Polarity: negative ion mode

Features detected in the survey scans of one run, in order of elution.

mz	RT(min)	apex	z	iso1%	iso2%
116.879	17.46	3.8e0	-	-	-
113.843	17.46	3.0e0	-	-	-
101.665	17.46	2.0e0	-	-	-
199.853	17.48	1.6e1	-	-	-
637.135	17.48	6.1e0	-	-	-
136.894	17.50	6.1e0	-	-	-
142.926	17.50	2.0e0	-	-	-
368.973	17.52	1.3e1	-	-	-
180.842	17.52	6.1e0	-	-	-
118.927	17.55	1.1e1	-	-	-
198.830	17.55	4.2e0	-	-	-
518.958	17.57	7.9e0	-	-	-
117.298	17.57	3.0e0	-	-	-
325.183	17.60	1.3e1	-	-	-
102.931	17.60	1.0e1	-	-	-
116.773	17.60	4.1e0	-	-	-
789.211	17.63	6.1e0	-	-	-
469.916	17.67	1.3e1	-	-	-
768.926	17.69	1.3e1	-	-	-
1028.787	17.69	8.1e0	-	-	-
140.980	17.70	7.1e0	-	-	-
167.878	17.72	1.0e1	-	-	-
145.923	17.72	8.9e0	-	-	-
834.834	17.72	8.3e0	-	-	-
740.472	18.09	1.4e1	-	-	-
481.672	18.13	1.5e1	-	-	-
435.693	18.13	1.5e1	-	-	-
186.888	18.14	1.4e1	-	-	-
554.620	18.16	1.6e1	-	-	-
246.809	18.18	1.2e1	-	-	-
435.656	18.21	1.6e1	-	-	-
350.855	18.21	1.4e1	-	-	-
787.446	18.21	1.3e1	-	-	-
344.858	18.21	1.2e1	-	-	-
335.757	18.21	1.0e1	-	-	-
440.673	18.23	1.2e1	-	-	-
356.726	18.26	1.5e1	-	-	-
247.810	18.30	1.3e1	-	-	-
551.614	18.31	9.3e0	-	-	-
437.667	18.33	1.4e1	-	-	-
